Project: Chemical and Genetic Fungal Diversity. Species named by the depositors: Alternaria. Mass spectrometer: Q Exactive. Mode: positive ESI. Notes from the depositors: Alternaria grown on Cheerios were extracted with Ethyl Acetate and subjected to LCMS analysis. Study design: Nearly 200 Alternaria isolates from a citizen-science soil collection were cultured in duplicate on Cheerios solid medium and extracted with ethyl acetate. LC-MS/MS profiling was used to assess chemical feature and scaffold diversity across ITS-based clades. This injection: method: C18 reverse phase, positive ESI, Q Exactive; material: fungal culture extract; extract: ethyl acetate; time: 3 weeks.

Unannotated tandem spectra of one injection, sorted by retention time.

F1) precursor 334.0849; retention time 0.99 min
- 70.0652 5
- 136.0620 9
- 158.9740 9
- 252.0307 7
- 270.0425 67
- 271.0461 4
- 288.0532 76
- 289.0567 6
- 293.0585 100
- 294.0627 10
- 311.0690 24
- 334.0854 6

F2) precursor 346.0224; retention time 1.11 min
- 70.0652 5
- 102.0914 12
- 123.1169 3
- 346.0222 100

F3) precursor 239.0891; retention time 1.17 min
- 70.0652 29
- 124.0734 10
- 125.0598 5
- 153.0910 10
- 181.0858 6
- 198.1125 100
- 239.0890 100

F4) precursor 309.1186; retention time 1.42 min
- 70.0652 1
- 233.0127 4
- 236.0557 26
- 237.0597 2
- 261.0079 4
- 309.1218 100

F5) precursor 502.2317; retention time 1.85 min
- 179.0316 16
- 248.0895 82
- 249.0933 6
- 277.1313 100
- 278.1348 9
- 282.0653 15

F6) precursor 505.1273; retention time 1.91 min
- 196.0059 8
- 212.0008 6
- 248.0888 7
- 250.1053 8
- 252.0318 100
- 253.0375 13
- 264.0538 5
- 277.1313 37
- 278.1343 11
- 279.1376 4
- 280.0265 61
- 281.0309 5
- 282.0659 17
- 298.0372 46
- 299.0408 4
- 349.0847 8
- 374.0683 5
- 392.0778 6
- 418.0586 6
- 436.0688 13
- 459.1247 5
- 487.1165 26
- 488.1178 6
- 505.1251 7

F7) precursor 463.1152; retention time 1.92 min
- 139.9794 6
- 157.9899 4
- 196.0059 12
- 198.0218 7
- 212.0007 10
- 236.0374 5
- 252.0319 100
- 253.0367 12
- 280.0266 81
- 281.0298 9
- 282.0659 7
- 298.0372 91
- 299.0401 9
- 316.0479 4
- 321.0526 6
- 349.0842 30
- 350.0902 4
- 394.0577 4

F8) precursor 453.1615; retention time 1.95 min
- 62.9820 4
- 157.0236 9
- 166.0863 12
- 201.0135 76
- 228.0608 20
- 252.0606 7
- 270.0714 100
- 271.0749 7

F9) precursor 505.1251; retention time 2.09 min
- 196.0058 6
- 212.0006 6
- 250.1062 4
- 252.0319 100
- 253.0366 11
- 277.1310 4
- 280.0264 58
- 281.0289 5
- 298.0372 41
- 349.0842 8
- 374.0680 4
- 392.0791 4
- 418.0581 5
- 436.0686 8
- 487.1166 20
- 505.1270 5

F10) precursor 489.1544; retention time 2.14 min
- 252.0318 12
- 264.0542 25
- 280.0262 4
- 282.0439 8
- 282.0658 100
- 283.0690 7
- 300.0756 16
- 305.0810 4
- 402.0858 6
- 420.0970 10
- 453.1335 5
- 471.1440 28
- 489.1542 14

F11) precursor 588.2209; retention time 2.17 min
- 222.0429 9
- 240.0544 100
- 241.0578 5
- 258.0651 89
- 259.0688 4
- 263.0699 5
- 291.1020 21
- 309.1122 9
- 405.1315 19

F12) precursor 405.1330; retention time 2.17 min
- 214.0755 8
- 222.0431 8
- 240.0545 100
- 241.0578 5
- 258.0651 92
- 259.0695 5
- 263.0709 7
- 291.1018 10
- 309.1124 5

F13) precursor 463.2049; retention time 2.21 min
- 92.0471 9
- 137.0211 5
- 179.0316 15
- 238.1050 6
- 248.0894 100
- 249.0927 7
- 252.0317 24
- 266.0700 9
- 280.0243 19
- 281.0308 4
- 282.0417 7
- 282.0663 5
- 284.0811 6
- 298.0366 21
- 299.0432 5
- 349.0830 10
- 350.0918 8
- 445.1683 9

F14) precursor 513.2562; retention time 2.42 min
- 70.0653 10
- 194.0428 5
- 260.0894 13
- 324.1780 100
- 325.1815 8

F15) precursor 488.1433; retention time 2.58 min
- 70.0653 7
- 194.0426 37
- 251.0430 29
- 260.0894 100
- 261.0930 7

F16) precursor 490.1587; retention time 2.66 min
- 70.0652 6
- 240.0811 9
- 251.0428 100
- 252.0462 5
- 254.0703 8
- 262.1052 22
- 282.0647 10
- 282.0924 11
- 295.1653 9
- 378.0992 6
- 422.0898 5

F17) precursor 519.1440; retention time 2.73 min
- 236.0592 10
- 237.0629 6
- 249.0321 6
- 252.0319 72
- 253.0351 6
- 254.0703 7
- 255.0734 5
- 269.0345 7
- 278.0700 33
- 279.0733 27
- 280.0768 5
- 293.0341 16
- 294.0421 87
- 295.0452 8
- 296.0806 93
- 297.0839 75
- 298.0846 15
- 311.0447 17
- 312.0527 100
- 313.0557 10
- 319.0971 5
- 320.0999 5
- 331.0741 5
- 335.0683 9
- 349.0846 6
- 449.1316 10
- 500.1840 7
- 501.1305 12
- 501.1911 10

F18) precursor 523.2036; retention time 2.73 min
- 171.0394 5
- 215.0292 62
- 260.0399 6
- 284.0870 100
- 285.0906 6
- 302.0501 19

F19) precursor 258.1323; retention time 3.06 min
- 214.0735 100
- 215.0782 25
- 258.1314 98

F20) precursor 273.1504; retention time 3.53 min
- 214.0737 31
- 215.0770 100
- 216.0829 21
- 273.1499 65

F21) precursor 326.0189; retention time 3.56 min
- 165.0660 24
- 243.0028 5
- 259.9930 6
- 270.0660 5
- 276.9958 43
- 277.0734 11
- 277.9989 8
- 278.0800 4
- 278.9928 6
- 286.0787 6
- 306.1124 100
- 315.1179 12

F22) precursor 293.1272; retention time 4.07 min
- 199.0867 49
- 200.0903 4
- 217.0972 3
- 236.0556 4
- 257.0808 2
- 293.1281 100

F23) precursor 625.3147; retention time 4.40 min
- 145.9900 5
- 157.9896 5
- 158.9740 6
- 176.0006 18
- 176.9849 4
- 214.0162 39
- 232.0268 34
- 255.0431 6
- 266.0837 5
- 269.0342 4
- 270.0408 5
- 284.0945 58
- 285.0985 5
- 299.0688 14
- 308.1833 4
- 322.1100 9
- 339.1285 4
- 340.1205 100
- 341.1234 10
- 354.0875 4
- 481.1988 10
- 625.3148 8

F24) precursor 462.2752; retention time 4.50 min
- 265.1335 16
- 308.1392 55
- 309.1425 6
- 421.2347 7
- 462.2749 100

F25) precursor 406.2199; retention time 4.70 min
- 274.1779 36
- 275.1813 4
- 406.2198 100

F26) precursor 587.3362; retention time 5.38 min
- 182.0486 6
- 183.0693 12
- 200.0595 8
- 201.0799 6
- 240.0907 4
- 271.1694 8
- 290.1426 11
- 307.1331 17
- 308.1536 48
- 331.1695 5
- 336.1482 100
- 337.1516 9
- 415.2267 19

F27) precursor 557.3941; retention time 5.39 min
- 139.9794 8
- 157.9900 6
- 172.1333 6
- 182.0263 7
- 184.0733 5
- 196.0056 4
- 198.0213 17
- 200.0370 5
- 214.0162 10
- 228.0319 7
- 239.0478 5
- 243.1130 10
- 247.0529 10
- 249.0685 16
- 265.0636 23
- 267.0792 19
- 274.1780 43
- 306.1152 41
- 306.2039 100
- 307.1182 4
- 307.2073 8
- 323.1053 24
- 347.1415 8
- 431.1987 12

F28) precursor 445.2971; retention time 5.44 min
- 67.0556 4
- 85.0662 15
- 86.0615 9
- 95.0507 5
- 95.0870 6
- 97.0663 7
- 107.0871 4
- 109.0663 5
- 113.0612 15
- 119.0871 6
- 143.0856 12
- 183.1381 8
- 249.1640 6
- 267.1745 39
- 268.1761 6
- 269.1902 5
- 285.1850 100
- 286.1884 13
- 297.2214 7
- 315.2314 5
- 369.2418 11
- 409.2711 7
- 427.2791 33
- 428.2839 6
- 445.2905 21

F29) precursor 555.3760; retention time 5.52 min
- 70.0653 8
- 243.1131 4
- 272.1631 15
- 273.1658 15
- 274.1783 13
- 277.0898 5
- 304.1886 100
- 305.1919 54
- 306.1961 10

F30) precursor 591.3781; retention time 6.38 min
- 70.0652 6
- 236.0556 12
- 263.0792 6
- 271.1443 7
- 292.1182 7
- 293.1260 100
- 294.1293 10
- 591.3773 50

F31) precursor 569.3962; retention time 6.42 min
- 214.0736 8
- 271.1443 100
- 272.1471 9
- 318.1788 7
- 370.2101 11
- 372.2257 10

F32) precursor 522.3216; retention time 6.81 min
- 70.0653 32
- 81.0700 13
- 95.0856 18
- 107.0492 100
- 107.0855 14
- 108.0525 15
- 109.1013 19
- 119.0856 17
- 121.1013 13
- 123.1169 17
- 133.1013 17
- 135.1169 11
- 145.0650 12
- 147.1170 15
- 161.1326 26
- 170.0449 9
- 173.1326 10
- 184.0735 43
- 187.1483 12
- 191.0704 24
- 201.1641 9
- 236.0921 11
- 255.2110 16
- 267.1743 9
- 269.2264 33
- 271.2420 49
- 272.1626 16
- 274.1784 22
- 279.2101 10
- 297.2214 73
- 325.1896 9
- 486.2998 18
- 487.2836 17
- 503.2988 42
- 504.3102 71
- 505.3150 12

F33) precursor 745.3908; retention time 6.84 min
- 61.0302 3
- 70.0669 3
- 71.0873 2
- 73.0302 3
- 81.0718 3
- 85.0304 4
- 87.0460 3
- 89.0616 7
- 91.0410 4
- 97.0306 4
- 109.1035 3
- 133.0885 5
- 181.1254 3
- 183.1410 3
- 227.1254 3
- 283.1080 5
- 295.1514 4
- 301.0895 6
- 308.2948 3
- 339.2891 3
- 347.0949 4
- 355.1725 4
- 405.1364 6
- 413.2510 6
- 463.1426 14
- 481.2776 3
- 497.2759 3
- 499.2916 3
- 509.2859 4
- 523.3249 10
- 541.2988 4
- 583.3456 7
- 685.3759 24
- 686.3788 6
- 709.4163 6
- 745.3998 100

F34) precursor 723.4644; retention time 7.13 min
- 95.0104 4
- 96.0183 4
- 102.0915 18
- 112.0132 4
- 113.0210 10
- 169.0472 8
- 185.0422 12
- 186.0499 4
- 201.0371 31
- 202.0445 5
- 203.0527 5
- 306.2793 7
- 340.3210 10
- 453.2822 21
- 454.2877 6
- 499.4122 4
- 649.4277 7
- 661.4648 88
- 662.4681 24
- 723.4662 100

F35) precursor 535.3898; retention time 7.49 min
- 156.0808 7
- 222.1152 9
- 237.1387 82
- 238.1420 7
- 255.1492 100
- 256.1526 9
- 535.3899 40

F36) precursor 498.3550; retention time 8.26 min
- 70.0652 2
- 175.0731 3
- 190.1229 2
- 216.1243 2
- 223.1231 5
- 224.1266 1
- 236.1282 4
- 241.1338 2
- 254.1388 7
- 310.2013 2
- 346.2715 31
- 347.2750 4
- 359.2693 2
- 498.3555 100

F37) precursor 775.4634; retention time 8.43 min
- 86.0965 1
- 148.0731 1
- 184.0735 13
- 254.0426 2
- 274.1780 12
- 292.1883 2
- 306.2795 3
- 416.2193 2
- 418.2350 3
- 506.2663 5
- 507.2727 3
- 524.2775 29
- 525.2805 5
- 575.3231 1
- 593.3346 14
- 594.3381 3
- 649.3610 22
- 650.3626 5
- 731.4772 1
- 775.4639 100

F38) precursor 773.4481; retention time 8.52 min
- 69.9791 1
- 109.0499 1
- 164.0681 1
- 216.0500 1
- 254.0429 1
- 272.1623 12
- 273.1658 1
- 290.1730 2
- 323.1004 1
- 396.1655 1
- 397.1732 1
- 459.2261 1
- 503.2148 4
- 504.2195 1
- 506.2675 3
- 507.2742 2
- 773.4486 100

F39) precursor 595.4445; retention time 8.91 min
- 216.1361 2
- 221.1149 1
- 272.1624 5
- 273.1659 1
- 346.2716 10
- 347.2746 1
- 595.4445 100

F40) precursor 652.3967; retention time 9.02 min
- 192.0269 24
- 258.0738 100
- 259.0771 6
- 652.3961 15
